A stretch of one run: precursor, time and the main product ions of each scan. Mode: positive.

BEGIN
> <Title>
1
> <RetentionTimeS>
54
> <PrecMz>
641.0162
m/z            интенсивность
-----------------------------
116.0734       73
221.9367       82
245.0770       97
247.9214       70
299.1283       70
313.1181       100
429.8213       52
437.9791       52
460.9139       67
487.7128       88
512.7485       82
532.3526       97
558.1339       79
579.8759       79
602.0234       100
612.0392       79
619.9785       70
END

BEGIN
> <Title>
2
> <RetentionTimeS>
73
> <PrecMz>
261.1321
m/z            интенсивность
-----------------------------
134.9941       11
160.9083       6
203.8669       8
235.9533       7
244.1671       8
245.9301       7
251.0530       7
255.9159       6
258.8926       8
261.1284       100
END

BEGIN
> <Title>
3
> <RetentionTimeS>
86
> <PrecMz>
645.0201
m/z            интенсивность
-----------------------------
188.8979       22
196.0528       32
249.9462       25
265.9430       25
322.1483       24
349.0038       25
401.7363       16
450.4693       21
451.1870       21
465.8051       18
476.7164       16
499.9933       16
566.6954       22
572.8829       22
578.7710       23
602.0107       20
619.7664       16
622.0193       29
623.6320       16
631.6873       28
641.0087       20
643.0433       20
645.0181       100
END

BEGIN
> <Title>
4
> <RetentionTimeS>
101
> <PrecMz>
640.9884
m/z            интенсивность
-----------------------------
170.9978       43
245.9355       49
263.9157       81
287.9527       51
330.0676       59
393.9695       73
442.7505       68
485.4200       73
510.4969       73
513.0783       95
538.7188       57
542.0022       46
545.0191       46
552.8504       59
562.0020       68
575.7163       49
585.7314       68
602.0151       100
617.9598       62
END

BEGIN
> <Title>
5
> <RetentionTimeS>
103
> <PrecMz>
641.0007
m/z            интенсивность
-----------------------------
125.9989       26
228.9201       27
297.9919       35
330.0231       35
345.0359       30
381.8957       25
387.7109       22
390.6771       26
442.8182       19
452.7625       23
455.9958       24
490.8082       28
515.4388       23
517.9182       30
556.4396       40
572.4796       42
575.4179       50
587.1428       22
602.0227       95
602.3718       39
603.0169       22
621.7681       18
621.9576       24
624.7220       23
641.0063       100
END

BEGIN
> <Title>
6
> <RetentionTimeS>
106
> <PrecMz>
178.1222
m/z            интенсивность
-----------------------------
119.0502       34
126.9725       6
138.9602       5
149.0116       7
158.9647       7
178.1241       100
END

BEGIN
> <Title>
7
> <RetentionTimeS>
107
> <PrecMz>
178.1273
m/z            интенсивность
-----------------------------
98.9779        12
100.9973       10
107.9499       10
119.0479       100
135.9228       14
149.0094       14
150.0113       20
END

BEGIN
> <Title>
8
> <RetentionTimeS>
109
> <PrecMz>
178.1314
m/z            интенсивность
-----------------------------
84.9591        17
91.0533        17
96.9395        17
117.0966       15
119.0477       100
135.9253       19
136.9337       14
150.0140       21
155.9732       27
158.9568       15
END

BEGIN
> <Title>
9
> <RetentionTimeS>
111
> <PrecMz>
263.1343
m/z            интенсивность
-----------------------------
109.9624       8
137.9639       9
206.9246       12
222.8994       7
239.9980       10
252.9732       8
259.8430       8
261.0307       10
261.1306       100
263.1346       34
END

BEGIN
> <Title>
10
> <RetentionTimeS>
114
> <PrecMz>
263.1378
m/z            интенсивность
-----------------------------
87.0477        6
245.0934       6
260.8769       4
261.1296       100
263.1346       23
END

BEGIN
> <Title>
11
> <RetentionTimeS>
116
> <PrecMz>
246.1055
m/z            интенсивность
-----------------------------
154.9467       56
177.0409       35
240.9044       30
242.9073       22
246.1062       100
END

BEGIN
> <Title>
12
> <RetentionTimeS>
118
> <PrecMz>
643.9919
m/z            интенсивность
-----------------------------
176.0280       23
393.9758       27
395.9675       44
455.9868       40
481.1082       28
489.6761       22
518.0108       27
536.7941       28
542.0074       22
572.5717       22
582.0318       32
594.2052       35
598.8785       23
600.9161       23
602.0038       26
604.0231       29
613.8987       35
617.9186       37
617.9717       33
618.9701       24
620.9429       33
622.0286       59
637.9871       24
641.0038       100
641.5039       67
END

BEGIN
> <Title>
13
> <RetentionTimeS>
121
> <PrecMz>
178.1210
m/z            интенсивность
-----------------------------
91.0552        4
101.0038       4
119.0500       39
122.9479       6
131.0021       6
141.9760       5
148.9734       4
149.0077       4
154.9414       6
167.0199       3
178.1232       100
END

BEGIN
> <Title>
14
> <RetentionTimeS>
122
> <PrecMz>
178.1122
m/z            интенсивность
-----------------------------
84.9609        21
90.9020        22
119.0485       100
120.0516       15
132.0016       23
142.9930       24
148.9775       35
166.9457       20
END

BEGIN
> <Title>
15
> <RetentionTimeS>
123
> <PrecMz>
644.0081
m/z            интенсивность
-----------------------------
193.9512       4
204.9732       5
246.9209       6
267.9400       4
268.9980       6
277.9684       5
313.8891       5
328.9922       3
386.0326       4
407.6857       4
418.0742       5
419.0259       4
421.7265       6
453.7652       5
465.2114       5
475.9939       3
501.9544       3
513.5914       4
522.0010       5
532.0679       4
559.8521       7
569.7781       4
602.0112       13
603.0385       6
622.6576       5
624.7722       5
626.8375       5
640.9998       26
641.5146       4
644.0081       100
END

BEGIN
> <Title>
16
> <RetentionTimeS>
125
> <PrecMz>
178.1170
m/z            интенсивность
-----------------------------
91.0517        26
119.0506       100
121.9789       30
132.9581       25
159.0064       31
160.9681       39
161.0009       34
162.9831       31
165.9901       31
172.9614       41
END

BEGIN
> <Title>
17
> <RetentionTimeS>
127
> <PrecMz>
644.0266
m/z            интенсивность
-----------------------------
100.9509       24
129.1048       21
169.0202       28
186.9209       20
243.0413       31
243.9320       28
265.9446       20
268.9912       18
298.9632       36
319.1976       20
325.1140       27
354.3283       29
373.9438       24
374.0085       30
397.9583       29
410.8319       29
440.7741       21
461.0000       20
471.9016       23
501.9825       19
532.9500       22
540.0011       19
542.0092       49
565.4113       22
565.7447       25
574.6043       27
582.0129       27
588.7034       21
599.0854       19
603.0612       21
620.9362       33
623.8199       24
637.4569       20
641.0042       100
641.5151       24
642.4353       38
END

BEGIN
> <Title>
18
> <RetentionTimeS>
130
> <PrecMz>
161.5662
m/z            интенсивность
-----------------------------
79.9495        23
84.9601        22
126.0428       25
128.0383       23
130.9461       18
135.0485       23
139.0515       100
141.0458       14
143.9575       23
145.0134       20
148.0535       41
END

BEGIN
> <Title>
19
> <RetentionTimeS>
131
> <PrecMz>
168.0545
m/z            интенсивность
-----------------------------
84.9553        6
116.9645       4
125.9747       17
125.9868       14
136.9355       11
138.9889       7
139.0508       15
143.0021       7
143.0237       9
144.0001       20
145.0245       7
155.0459       17
160.9885       17
168.0539       100
END

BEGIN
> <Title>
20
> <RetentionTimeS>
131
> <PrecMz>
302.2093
m/z            интенсивность
-----------------------------
89.0588        34
90.0619        4
133.0857       36
134.0882       3
177.1125       18
195.1211       4
283.1755       100
284.1781       24
285.1787       3
END

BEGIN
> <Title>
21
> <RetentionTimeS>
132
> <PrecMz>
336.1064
m/z            интенсивность
-----------------------------
81.0673        17
99.9861        17
125.0616       21
126.9489       17
132.9613       14
145.0201       19
149.1051       17
159.9757       15
160.1157       18
160.9228       13
194.9718       19
195.0583       19
197.0439       22
207.0550       33
208.0521       36
215.0491       17
218.1109       20
219.0346       19
221.0677       19
226.0635       14
233.0631       37
235.0842       15
239.0750       15
251.0817       37
252.0835       15
265.1001       33
276.1132       15
277.0990       19
278.0925       19
295.1004       21
306.0757       16
312.8760       27
313.0771       14
314.9564       15
334.1183       96
336.1097       100
END

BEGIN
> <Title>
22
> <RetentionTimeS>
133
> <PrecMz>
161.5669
m/z            интенсивность
-----------------------------
96.9452        33
116.9716       32
126.0410       34
128.9479       15
131.0784       18
133.0497       25
136.9324       15
139.0504       100
139.9818       35
145.0148       34
END

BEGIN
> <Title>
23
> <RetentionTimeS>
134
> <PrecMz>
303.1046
m/z            интенсивность
-----------------------------
80.9476        8
115.0223       6
124.9038       4
154.9426       9
177.0252       5
187.1019       5
210.9586       5
212.9545       5
219.0931       8
219.9431       6
222.8197       5
237.8774       6
256.8815       4
266.9722       7
280.8735       4
281.0647       5
284.1774       7
286.9437       7
301.0992       4
301.1227       4
303.1034       100
END

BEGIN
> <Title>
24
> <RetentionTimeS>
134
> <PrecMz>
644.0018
m/z            интенсивность
-----------------------------
150.0270       17
170.9708       24
229.9315       25
236.9337       15
243.9453       18
276.9859       17
285.9332       22
290.9353       15
291.9360       24
294.9698       16
310.9341       16
322.8548       24
326.9239       20
332.9375       19
406.7682       29
438.4585       16
452.2095       16
455.9918       16
457.9760       24
482.1716       18
500.0296       13
501.9964       24
509.4224       29
520.9548       21
545.8277       18
547.4127       34
577.5380       16
582.0048       17
599.9910       25
603.0209       23
617.3370       19
617.9660       13
637.0800       18
640.9996       100
641.4960       26
641.5364       31
END

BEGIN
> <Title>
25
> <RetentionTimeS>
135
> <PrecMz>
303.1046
m/z            интенсивность
-----------------------------
81.0601        3
85.1011        4
134.0949       7
143.0016       8
147.0820       3
173.8792       4
179.0064       6
189.0713       3
196.9007       3
208.9836       4
215.0382       5
220.1193       3
230.8940       5
239.0244       3
248.8912       4
259.0711       4
284.1763       12
284.9242       4
300.0310       3
301.1479       4
301.2026       3
303.1063       100
END

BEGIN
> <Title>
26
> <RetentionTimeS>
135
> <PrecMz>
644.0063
m/z            интенсивность
-----------------------------
171.9501       9
193.1187       6
248.9180       5
248.9829       8
250.0451       5
290.9297       10
320.9555       10
349.9884       7
352.9984       8
359.8115       6
364.9121       6
394.9494       6
422.8093       5
435.1311       9
458.7628       7
479.9295       5
517.9745       8
521.9893       6
524.8459       8
555.1390       5
583.0385       6
602.0174       5
603.0261       10
617.9585       5
640.9964       29
641.4983       17
642.0399       4
642.4250       5
644.0134       100
END

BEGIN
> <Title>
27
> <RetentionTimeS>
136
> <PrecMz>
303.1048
m/z            интенсивность
-----------------------------
196.9133       6
209.0080       8
212.9543       6
231.0808       13
239.0241       6
260.9868       6
261.0421       5
280.0308       5
301.1273       8
303.1051       100
END

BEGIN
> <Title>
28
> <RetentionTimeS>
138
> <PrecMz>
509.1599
m/z            интенсивность
-----------------------------
152.0402       9
176.8823       8
206.0630       12
222.8679       7
239.0878       6
273.9523       9
305.0530       9
323.8922       7
333.9244       11
339.9151       8
345.1537       9
349.8913       12
350.9025       9
352.0606       10
354.9401       9
376.2252       8
379.7755       9
425.1512       6
447.0990       11
461.1176       6
478.9256       6
507.1296       8
509.1605       100
END

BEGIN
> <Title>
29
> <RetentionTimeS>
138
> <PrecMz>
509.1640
m/z            интенсивность
-----------------------------
197.0528       12
224.9162       7
225.0059       6
237.0724       7
239.0845       6
240.0867       9
243.1162       12
269.7997       7
281.0874       8
283.1141       16
309.0810       9
331.1712       8
339.1037       5
348.8526       6
372.9054       7
379.0835       5
389.3878       12
394.1480       10
415.1913       5
416.5003       10
429.1749       10
438.6671       9
445.1233       9
448.0829       6
449.4684       7
456.9460       6
489.2100       8
493.7584       12
506.3170       6
509.1656       100
END

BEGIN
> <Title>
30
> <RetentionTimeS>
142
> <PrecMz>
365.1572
m/z            интенсивность
-----------------------------
305.1561       8
363.1619       100
365.1575       46
END

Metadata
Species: Homo sapiens
Instrument: maXis impact HD
Material: stool (fecal swab)
Extract: 90% ethanol-water
Method: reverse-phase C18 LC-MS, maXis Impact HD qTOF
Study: American Gut Phase 1 - Metabolomics
Keywords: human, stool, fecal, metabolome
